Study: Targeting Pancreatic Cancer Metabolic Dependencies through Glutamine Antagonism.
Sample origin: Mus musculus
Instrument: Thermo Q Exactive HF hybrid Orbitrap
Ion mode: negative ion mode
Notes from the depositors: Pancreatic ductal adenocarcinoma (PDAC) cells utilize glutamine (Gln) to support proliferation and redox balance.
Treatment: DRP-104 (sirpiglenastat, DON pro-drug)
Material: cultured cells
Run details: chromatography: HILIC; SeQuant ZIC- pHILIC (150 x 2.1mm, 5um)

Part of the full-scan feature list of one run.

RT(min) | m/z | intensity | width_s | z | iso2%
7.62 | 267.9962 | 3.1e4 | 9 | - | -
7.64 | 478.1595 | 8.9e4 | 20 | - | -
7.64 | 121.8491 | 5.7e4 | 7 | - | -
7.64 | 121.8272 | 5.6e4 | 5 | - | -
7.64 | 121.8713 | 5.0e4 | 5 | - | -
7.64 | 77.9954 | 5.0e4 | 8 | - | -
7.64 | 77.9719 | 4.4e4 | 8 | - | -
7.64 | 418.0965 | 4.0e4 | 15 | - | -
7.64 | 150.0159 | 3.8e4 | 23 | - | -
7.64 | 247.0924 | 3.4e4 | 16 | - | -
7.64 | 709.6071 | 3.1e4 | 39 | 1 | -
7.66 | 352.0499 | 1.3e5 | 18 | - | -
7.66 | 92.0240 | 9.3e4 | 19 | - | -
7.66 | 135.0586 | 9.1e4 | 15 | - | -
7.66 | 94.9963 | 7.8e4 | 19 | - | -
7.66 | 166.0924 | 7.7e4 | 18 | - | -
7.66 | 487.3985 | 3.4e4 | 16 | - | -
7.66 | 77.9840 | 3.4e4 | 4 | - | -
7.69 | 268.0699 | 1.3e5 | 17 | - | -
7.69 | 121.8500 | 6.7e4 | 8 | - | -
7.69 | 77.9728 | 5.4e4 | 7 | - | -
7.69 | 77.9962 | 5.0e4 | 10 | - | -
7.69 | 339.1218 | 2.8e4 | 24 | - | -
7.71 | 121.8288 | 5.2e4 | 17 | - | -
7.71 | 121.8524 | 4.2e4 | 10 | - | -
7.71 | 121.8747 | 3.9e4 | 11 | - | -
7.71 | 77.9851 | 3.1e4 | 8 | - | -
7.73 | 93.0175 | 3.8e4 | 114 | - | -
7.73 | 77.9846 | 3.4e4 | 6 | - | -
7.73 | 268.1085 | 2.6e4 | 16 | - | -
7.76 | 152.9182 | 7.3e4 | 10 | - | -
7.76 | 135.0576 | 6.8e4 | 15 | - | -
7.76 | 121.8505 | 6.3e4 | 8 | - | -
7.76 | 121.8729 | 5.7e4 | 15 | - | -
7.76 | 157.1222 | 4.3e4 | 23 | - | -
7.76 | 239.8526 | 2.6e4 | 8 | - | -
7.78 | 130.1131 | 1.6e5 | 14 | - | -
7.78 | 166.0136 | 6.6e4 | 11 | - | -
7.78 | 94.9622 | 6.1e4 | 9 | - | -
7.78 | 77.9730 | 5.2e4 | 11 | - | -
7.78 | 91.0048 | 3.9e4 | 11 | - | -
7.78 | 146.9966 | 3.6e4 | 13 | - | -
7.78 | 487.3914 | 3.1e4 | 9 | - | -
7.80 | 130.0589 | 1.7e5 | 11 | 1 | -
7.80 | 130.1122 | 1.5e5 | 9 | - | -
7.80 | 137.0738 | 9.1e4 | 11 | - | -
7.80 | 137.1315 | 7.9e4 | 11 | - | -
7.80 | 77.9950 | 5.0e4 | 5 | - | -
7.80 | 77.9837 | 3.2e4 | 10 | - | -
7.82 | 121.8277 | 6.1e4 | 12 | - | -
7.82 | 165.9782 | 5.9e4 | 14 | - | -
7.82 | 121.8712 | 5.1e4 | 6 | - | -
7.82 | 143.1068 | 2.7e4 | 29 | - | -
7.84 | 77.9952 | 4.8e4 | 6 | - | -
7.84 | 111.0186 | 2.8e4 | 53 | - | -
7.84 | 78.0066 | 2.7e4 | 13 | - | -
7.87 | 266.9947 | 1.5e5 | 8 | - | -
7.87 | 137.1329 | 7.7e4 | 5 | - | -
7.89 | 137.0743 | 9.2e4 | 10 | - | -
7.89 | 121.8731 | 4.2e4 | 19 | - | -
7.89 | 77.9959 | 4.1e4 | 5 | - | -
7.89 | 146.9323 | 3.8e4 | 19 | - | -
7.89 | 143.0449 | 3.4e4 | 20 | - | -
7.91 | 130.0592 | 1.7e5 | 10 | - | -
7.91 | 121.8513 | 4.3e4 | 9 | - | -
7.91 | 235.9525 | 4.0e4 | 27 | - | -
7.93 | 213.0119 | 7.6e4 | 28 | - | -
7.93 | 165.9783 | 5.1e4 | 20 | - | -
7.93 | 121.8758 | 2.9e4 | 12 | - | -
7.95 | 187.0712 | 3.6e4 | 19 | - | -
7.95 | 77.9738 | 3.0e4 | 15 | - | -
7.98 | 159.8856 | 3.1e4 | 10 | - | -
7.98 | 77.9966 | 2.8e4 | 11 | - | -
8.00 | 157.1223 | 4.6e4 | 27 | - | -
8.00 | 233.0767 | 3.2e4 | 20 | - | -
8.03 | 130.0599 | 5.6e4 | 10 | - | -
8.03 | 137.0749 | 3.2e4 | 10 | - | -
8.05 | 229.0068 | 3.3e4 | 11 | - | -
8.07 | 94.9625 | 8.8e4 | 8 | - | -
8.07 | 153.0535 | 3.6e4 | 4 | - | -
8.10 | 154.0214 | 5.4e4 | 15 | - | -
8.10 | 89.0414 | 5.1e4 | 55 | - | -
8.10 | 225.0635 | 3.6e4 | 18 | - | -
8.10 | 121.8294 | 3.1e4 | 13 | - | -
8.12 | 159.0401 | 6.4e4 | 14 | - | -
8.12 | 156.0526 | 4.1e4 | 15 | - | -
8.12 | 121.8525 | 3.4e4 | 18 | - | -
8.12 | 192.0331 | 3.2e4 | 16 | - | -
8.12 | 121.8742 | 3.1e4 | 17 | - | -
8.12 | 77.9738 | 3.0e4 | 19 | - | -
8.14 | 82.0286 | 1.6e5 | 16 | - | -
8.14 | 134.8640 | 1.1e5 | 15 | - | -
8.14 | 153.0528 | 4.3e4 | 9 | - | -
8.14 | 164.0712 | 3.1e4 | 13 | - | -
8.16 | 328.0214 | 7.8e4 | 15 | 1 | -
8.16 | 149.0454 | 4.2e4 | 15 | - | -
8.16 | 156.0518 | 4.1e4 | 17 | - | -
8.16 | 148.0752 | 3.5e4 | 12 | - | -
8.16 | 192.0324 | 3.3e4 | 16 | - | -
8.16 | 77.9965 | 2.7e4 | 8 | - | -
8.19 | 116.0340 | 9.8e4 | 16 | - | -
8.19 | 322.0078 | 4.7e4 | 16 | - | -
8.19 | 136.8614 | 3.0e4 | 45 | - | -
8.19 | 77.9741 | 3.0e4 | 6 | - | -
8.21 | 74.0235 | 9.5e4 | 16 | - | -
8.21 | 111.0074 | 5.2e4 | 45 | - | -
8.21 | 256.0928 | 3.5e4 | 17 | 1 | -
8.21 | 121.8730 | 2.9e4 | 9 | - | -
8.21 | 215.0914 | 2.7e4 | 26 | - | -
8.23 | 209.0228 | 1.0e5 | 13 | - | -
8.23 | 98.0233 | 7.2e4 | 20 | - | -
8.23 | 121.8308 | 3.3e4 | 6 | - | -
8.25 | 134.8640 | 8.4e4 | 31 | - | -
8.25 | 241.1071 | 5.7e4 | 21 | - | -
8.25 | 165.9784 | 4.2e4 | 17 | - | -
8.25 | 147.0478 | 4.1e4 | 17 | - | -
8.25 | 121.8754 | 3.0e4 | 6 | - | -
8.25 | 157.0497 | 3.0e4 | 43 | - | -
8.25 | 77.9747 | 2.9e4 | 8 | - | -
8.27 | 94.9960 | 1.0e5 | 17 | - | -
8.27 | 166.0917 | 8.9e4 | 17 | - | -
8.27 | 146.0765 | 5.5e4 | 14 | - | -
8.27 | 129.0121 | 5.0e4 | 11 | - | -
8.27 | 89.0415 | 4.8e4 | 8 | - | -
8.27 | 91.0364 | 4.0e4 | 17 | - | -
8.27 | 121.8531 | 3.4e4 | 10 | - | -
8.27 | 259.1289 | 3.3e4 | 34 | - | -
8.27 | 76.9809 | 2.7e4 | 17 | - | -
8.29 | 217.8350 | 4.4e4 | 18 | - | -
8.33 | 77.9684 | 3.5e4 | 40 | - | -
8.36 | 237.1235 | 1.4e5 | 138 | - | -
8.36 | 169.0973 | 1.2e5 | 42 | 1 | 7
8.36 | 127.9830 | 1.1e5 | 5 | - | -
8.36 | 94.9628 | 1.0e5 | 9 | - | -
8.36 | 94.9965 | 8.4e4 | 5 | - | -
8.36 | 166.0929 | 6.8e4 | 5 | - | -
8.36 | 91.0053 | 4.0e4 | 5 | - | -
8.38 | 215.8367 | 1.3e5 | 15 | - | -
8.38 | 166.0153 | 7.8e4 | 6 | - | -
8.38 | 121.8726 | 2.8e4 | 6 | - | -
8.40 | 185.0211 | 1.2e5 | 14 | - | -
8.40 | 168.0491 | 9.7e4 | 105 | - | -
8.40 | 102.0182 | 9.6e4 | 14 | - | -
8.40 | 224.8024 | 2.8e4 | 26 | - | -
8.42 | 167.0566 | 1.2e5 | 68 | - | -
8.42 | 127.9823 | 9.4e4 | 5 | - | -
8.42 | 232.9236 | 8.9e4 | 30 | - | -
8.44 | 140.0704 | 1.3e5 | 40 | - | -
8.44 | 155.0451 | 1.2e5 | 7 | - | -
8.46 | 165.0179 | 3.8e4 | 13 | - | -
8.46 | 121.8283 | 2.9e4 | 7 | - | -
8.46 | 77.9735 | 2.7e4 | 7 | - | -
8.49 | 173.9564 | 5.1e4 | 36 | - | -
8.49 | 391.1457 | 4.7e4 | 12 | 1 | -
8.51 | 199.0367 | 1.1e5 | 14 | - | -
8.53 | 155.0450 | 1.4e5 | 8 | - | -
8.53 | 150.0409 | 6.5e4 | 5 | - | -
8.53 | 89.0415 | 5.5e4 | 35 | - | -
8.53 | 97.0280 | 4.2e4 | 14 | - | -
8.53 | 222.0972 | 3.4e4 | 21 | - | -
8.53 | 363.1019 | 3.1e4 | 11 | - | -
8.56 | 164.0318 | 3.4e4 | 14 | - | -
8.56 | 189.0869 | 3.0e4 | 18 | - | -
8.58 | 168.0491 | 8.6e4 | 94 | - | -
8.60 | 75.0076 | 4.1e4 | 21 | - | -
8.60 | 121.8489 | 3.2e4 | 5 | - | -
8.60 | 171.1051 | 3.1e4 | 13 | - | -
8.60 | 77.9950 | 3.1e4 | 9 | - | -
8.60 | 174.9537 | 2.9e4 | 36 | - | -
8.62 | 174.9540 | 2.7e4 | 18 | - | -
8.64 | 127.9828 | 1.1e5 | 9 | - | -
8.64 | 94.9625 | 1.1e5 | 13 | - | -
8.64 | 166.0143 | 8.7e4 | 13 | - | -
8.64 | 165.9783 | 4.0e4 | 18 | - | -
8.64 | 121.8493 | 3.6e4 | 8 | - | -
8.64 | 157.0495 | 3.4e4 | 37 | - | -
8.64 | 121.8717 | 3.3e4 | 9 | - | -
8.64 | 77.9952 | 3.0e4 | 14 | - | -
8.64 | 76.9565 | 2.8e4 | 27 | - | -
8.66 | 185.0919 | 2.9e4 | 17 | - | -
8.68 | 106.0395 | 3.8e4 | 9 | - | -
8.73 | 128.0355 | 1.2e5 | 8 | - | -
8.73 | 166.0925 | 8.4e4 | 8 | - | -
8.73 | 121.8710 | 3.4e4 | 8 | - | -
8.73 | 135.0284 | 3.4e4 | 46 | - | -
8.73 | 171.1062 | 3.0e4 | 6 | - | -
8.75 | 143.0765 | 1.0e5 | 8 | - | -
8.75 | 94.9630 | 9.7e4 | 23 | - | -
8.75 | 310.0346 | 3.4e4 | 26 | - | -
8.75 | 77.9952 | 3.1e4 | 7 | - | -
8.75 | 189.0754 | 2.6e4 | 31 | - | -
8.77 | 121.8502 | 5.0e4 | 11 | - | -
8.79 | 127.9823 | 1.3e5 | 10 | - | -
8.79 | 166.0914 | 7.8e4 | 17 | - | -
8.79 | 77.9844 | 3.7e4 | 14 | - | -
8.79 | 157.0499 | 3.6e4 | 8 | - | -
8.79 | 121.8721 | 3.5e4 | 10 | - | -
8.79 | 426.1169 | 3.4e4 | 19 | - | -
8.82 | 404.1044 | 1.2e5 | 21 | 1 | 12
8.82 | 98.0233 | 3.2e4 | 26 | - | -
8.84 | 77.9959 | 4.0e4 | 9 | - | -
8.84 | 157.1220 | 3.5e4 | 84 | - | -
8.84 | 247.0301 | 3.3e4 | 20 | - | -
8.84 | 187.0966 | 3.2e4 | 25 | - | -
8.87 | 121.8735 | 5.2e4 | 7 | - | -
8.87 | 77.9730 | 4.8e4 | 15 | - | -
8.87 | 125.0089 | 4.2e4 | 14 | - | -
8.87 | 784.1464 | 4.1e4 | 20 | 1 | -
8.87 | 293.0438 | 3.8e4 | 20 | - | -
8.87 | 361.9684 | 3.8e4 | 16 | - | -
8.87 | 115.0274 | 3.0e4 | 10 | - | -
8.87 | 364.0988 | 2.9e4 | 25 | - | -
8.89 | 255.0588 | 1.7e5 | 16 | 1 | -
8.89 | 84.0078 | 1.2e5 | 20 | - | -
8.89 | 116.0472 | 6.3e4 | 12 | - | -
8.89 | 279.0975 | 4.1e4 | 25 | - | -
8.89 | 77.9739 | 3.8e4 | 16 | - | -
8.89 | 362.2178 | 3.6e4 | 19 | - | -
8.89 | 391.5699 | 2.9e4 | 15 | - | -
8.89 | 77.9855 | 2.6e4 | 11 | - | -
8.91 | 101.0342 | 7.5e4 | 16 | - | -
8.91 | 77.9962 | 5.1e4 | 4 | - | -
8.91 | 296.1655 | 5.0e4 | 16 | - | -
8.91 | 169.0976 | 4.1e4 | 8 | - | -
8.91 | 387.0794 | 3.9e4 | 15 | - | -
8.91 | 487.4052 | 3.3e4 | 12 | - | -
8.91 | 475.1461 | 3.0e4 | 13 | - | -
8.91 | 152.9944 | 2.8e4 | 16 | - | -
8.93 | 140.0704 | 1.1e5 | 82 | - | -
8.93 | 97.0392 | 9.9e4 | 15 | - | -
8.93 | 295.9828 | 4.9e4 | 20 | - | -
8.93 | 234.0736 | 2.7e4 | 16 | - | -
8.93 | 471.2075 | 2.7e4 | 23 | - | -
8.95 | 121.8509 | 5.6e4 | 10 | - | -
8.95 | 121.8272 | 5.5e4 | 13 | - | -
8.95 | 165.9783 | 3.8e4 | 36 | - | -
8.95 | 77.9845 | 3.7e4 | 12 | - | -
8.95 | 115.0280 | 3.2e4 | 19 | - | -
8.95 | 173.0556 | 2.8e4 | 19 | - | -
8.95 | 219.0976 | 2.7e4 | 31 | - | -
8.95 | 85.0030 | 2.6e4 | 36 | - | -
8.97 | 116.0927 | 1.3e5 | 9 | - | -
8.97 | 122.1083 | 6.3e4 | 6 | - | -
8.97 | 487.3989 | 3.2e4 | 17 | - | -
8.97 | 121.0808 | 2.9e4 | 16 | - | -
9.00 | 373.0909 | 7.2e4 | 27 | 1 | -
9.00 | 121.8514 | 6.1e4 | 14 | - | -
9.00 | 121.8296 | 5.2e4 | 15 | - | -
9.00 | 121.8739 | 5.0e4 | 9 | - | -
9.00 | 77.9964 | 4.2e4 | 8 | - | -
9.00 | 403.1817 | 3.9e4 | 26 | - | -
9.00 | 313.0029 | 3.4e4 | 21 | - | -
9.00 | 282.1678 | 3.3e4 | 11 | - | -
9.00 | 135.0291 | 3.1e4 | 13 | - | -
9.00 | 136.9899 | 2.6e4 | 33 | - | -
9.02 | 361.9719 | 3.4e4 | 20 | - | -
9.02 | 157.0495 | 3.1e4 | 20 | - | -
9.04 | 230.0772 | 5.8e4 | 18 | - | -
9.04 | 121.8720 | 4.6e4 | 8 | - | -
9.04 | 516.1680 | 4.6e4 | 12 | 1 | -
9.06 | 94.9628 | 1.1e5 | 21 | - | -
9.06 | 166.0150 | 7.8e4 | 21 | - | -
9.06 | 122.0597 | 6.9e4 | 7 | - | -
9.06 | 121.8489 | 5.0e4 | 16 | - | -
9.06 | 91.0052 | 4.3e4 | 13 | - | -
9.06 | 76.9567 | 2.9e4 | 19 | - | -
9.08 | 89.0414 | 5.0e4 | 13 | - | -
9.08 | 77.9951 | 4.2e4 | 7 | - | -
9.08 | 77.9685 | 3.5e4 | 6 | - | -
9.11 | 121.8503 | 4.8e4 | 9 | - | -
9.11 | 227.9053 | 4.0e4 | 30 | - | -
9.11 | 493.1706 | 4.0e4 | 21 | - | -
9.11 | 77.9724 | 3.8e4 | 15 | - | -
9.11 | 173.0443 | 2.9e4 | 42 | - | -
9.13 | 127.9832 | 1.2e5 | 9 | - | -
9.13 | 216.9418 | 3.8e4 | 23 | - | -
9.13 | 91.0054 | 3.6e4 | 9 | - | -
9.13 | 77.9958 | 3.5e4 | 10 | - | -
9.15 | 128.0353 | 1.2e5 | 25 | - | -
9.15 | 304.0651 | 1.2e5 | 16 | - | -
9.15 | 282.1705 | 6.7e4 | 13 | - | -
9.15 | 91.0368 | 4.1e4 | 30 | - | -
9.15 | 77.9726 | 3.2e4 | 11 | - | -
9.15 | 344.0575 | 3.2e4 | 17 | - | -
9.17 | 179.0339 | 9.0e4 | 18 | - | -
9.17 | 121.8272 | 4.7e4 | 17 | - | -
9.17 | 565.1737 | 3.2e4 | 13 | - | -
9.17 | 283.0803 | 3.1e4 | 17 | - | -
9.19 | 225.9076 | 6.0e4 | 30 | - | -
9.19 | 135.0436 | 2.7e4 | 23 | - | -
9.22 | 114.0331 | 1.1e5 | 8 | - | -
9.22 | 265.1469 | 5.7e4 | 139 | - | -
9.22 | 120.0928 | 4.2e4 | 14 | - | -
9.24 | 94.9963 | 1.1e5 | 30 | - | -
9.24 | 196.8658 | 9.5e4 | 239 | - | -
9.24 | 165.9784 | 3.8e4 | 25 | - | -
9.24 | 77.9945 | 3.5e4 | 9 | - | -
9.24 | 185.0808 | 3.4e4 | 75 | - | -
9.24 | 76.9812 | 2.9e4 | 49 | - | -
9.26 | 168.0493 | 6.8e4 | 17 | - | -
9.26 | 111.0186 | 3.9e4 | 18 | - | -
9.28 | 169.0973 | 1.2e5 | 26 | - | -
9.28 | 94.9623 | 1.0e5 | 5 | - | -
9.28 | 166.0138 | 7.0e4 | 5 | - | -
9.28 | 367.1167 | 4.4e4 | 44 | - | -
9.28 | 174.9541 | 4.0e4 | 25 | - | -
9.28 | 281.9962 | 3.6e4 | 10 | - | -
9.28 | 121.8712 | 3.4e4 | 11 | - | -
9.28 | 172.9976 | 3.3e4 | 13 | - | -
9.28 | 172.9150 | 3.0e4 | 4 | - | -
9.30 | 94.9959 | 1.1e5 | 4 | - | -
9.30 | 127.8963 | 3.8e4 | 14 | - | -
9.30 | 121.8491 | 3.8e4 | 11 | - | -
9.30 | 288.0204 | 3.2e4 | 14 | - | -
9.32 | 136.8614 | 3.0e4 | 93 | - | -
9.34 | 94.9628 | 1.1e5 | 5 | - | -
9.34 | 166.0151 | 7.9e4 | 5 | - | -
9.34 | 127.9830 | 7.0e4 | 5 | - | -
9.34 | 120.0452 | 3.6e4 | 9 | - | -
9.34 | 77.9719 | 3.2e4 | 11 | - | -
9.34 | 179.0343 | 3.1e4 | 9 | - | -
9.34 | 172.9989 | 2.7e4 | 6 | - | -
9.36 | 167.0566 | 1.0e5 | 92 | - | -
9.36 | 327.0586 | 6.6e4 | 14 | - | -
9.36 | 175.0715 | 6.1e4 | 40 | - | -
9.36 | 91.0051 | 4.2e4 | 21 | - | -
9.36 | 172.9158 | 3.5e4 | 13 | - | -
9.36 | 145.0606 | 3.3e4 | 18 | - | -
9.38 | 114.0762 | 5.5e4 | 8 | - | -
9.38 | 121.8268 | 2.9e4 | 9 | - | -
9.45 | 105.0180 | 1.5e5 | 18 | - | -
9.47 | 180.0214 | 1.0e5 | 7 | - | -
9.47 | 212.0225 | 9.2e4 | 17 | - | -
9.47 | 190.0448 | 7.4e4 | 11 | - | -
9.47 | 242.0402 | 4.3e4 | 23 | - | -
9.50 | 94.9959 | 1.1e5 | 20 | - | -
9.50 | 89.0415 | 5.9e4 | 56 | - | -
9.50 | 151.0598 | 3.7e4 | 11 | - | -
9.50 | 121.8712 | 3.4e4 | 20 | - | -
9.50 | 157.0495 | 2.9e4 | 12 | - | -
9.52 | 265.0432 | 4.8e4 | 12 | - | -
9.52 | 259.0038 | 4.2e4 | 12 | - | -
9.52 | 275.0707 | 3.4e4 | 11 | - | -
9.52 | 165.9782 | 3.0e4 | 21 | - | -
9.54 | 77.9941 | 3.1e4 | 12 | - | -
9.54 | 409.1222 | 2.9e4 | 15 | - | -
9.57 | 189.0897 | 1.8e5 | 15 | - | -
9.57 | 194.8677 | 1.2e5 | 192 | - | -
9.57 | 259.1290 | 1.1e5 | 21 | 1 | -
9.57 | 228.0979 | 4.9e4 | 13 | - | -
9.57 | 392.1662 | 3.7e4 | 27 | - | -
9.57 | 252.0673 | 3.1e4 | 23 | - | -
9.57 | 198.9792 | 2.8e4 | 20 | - | -
9.57 | 331.0647 | 2.6e4 | 20 | - | -
9.59 | 212.0749 | 1.7e5 | 18 | - | -
9.59 | 401.1802 | 1.4e5 | 17 | 1 | 76
9.59 | 127.8959 | 4.3e4 | 48 | - | -
9.59 | 216.0980 | 3.9e4 | 18 | - | -
9.59 | 121.8269 | 3.8e4 | 16 | - | -
9.59 | 415.1298 | 3.6e4 | 15 | - | -
9.59 | 77.9946 | 3.5e4 | 8 | - | -
9.59 | 77.9722 | 3.4e4 | 22 | - | -
9.59 | 157.0495 | 3.1e4 | 26 | - | -
9.59 | 198.9799 | 2.9e4 | 7 | - | -
9.59 | 399.0949 | 2.7e4 | 12 | - | -
9.61 | 283.0675 | 1.3e5 | 13 | 1 | -
9.61 | 180.0229 | 1.2e5 | 12 | 1 | -
9.63 | 121.8494 | 4.1e4 | 9 | - | -
9.63 | 163.0391 | 3.3e4 | 13 | - | -
9.65 | 205.8314 | 8.9e4 | 67 | - | -
9.65 | 422.1763 | 8.2e4 | 18 | - | -
9.65 | 121.8718 | 3.5e4 | 19 | - | -
9.65 | 77.9948 | 3.3e4 | 15 | - | -
9.65 | 77.9722 | 3.1e4 | 5 | - | -
9.67 | 94.9963 | 1.1e5 | 11 | - | -
9.67 | 246.1085 | 4.2e4 | 23 | - | -
9.67 | 207.8292 | 3.0e4 | 66 | - | -
9.67 | 121.8274 | 2.9e4 | 31 | - | -
9.69 | 127.8961 | 3.4e4 | 32 | - | -
9.69 | 162.0396 | 3.0e4 | 16 | - | -
9.71 | 130.0860 | 1.3e5 | 35 | - | -
9.71 | 195.9991 | 6.0e4 | 82 | - | -
9.71 | 121.8519 | 3.3e4 | 7 | - | -
9.71 | 203.0914 | 2.9e4 | 17 | - | -
9.71 | 157.1227 | 2.8e4 | 9 | - | -
9.71 | 121.8293 | 2.7e4 | 5 | - | -
9.73 | 241.0932 | 4.0e4 | 17 | - | -
9.73 | 283.0769 | 3.1e4 | 17 | - | -
9.75 | 203.8334 | 8.4e4 | 67 | - | -
9.75 | 121.8491 | 3.3e4 | 5 | - | -
9.77 | 166.0929 | 5.9e4 | 6 | - | -
9.77 | 172.9991 | 3.2e4 | 5 | - | -
9.77 | 91.0372 | 3.2e4 | 9 | - | -
9.79 | 173.9565 | 1.2e5 | 41 | 1 | -
9.79 | 206.0458 | 6.7e4 | 44 | - | -
9.79 | 76.9565 | 3.2e4 | 19 | - | -
9.82 | 287.0510 | 1.4e5 | 15 | - | -
9.82 | 290.0872 | 1.1e5 | 17 | 1 | -
9.82 | 369.0972 | 4.4e4 | 12 | - | -
9.82 | 77.9949 | 2.8e4 | 16 | - | -
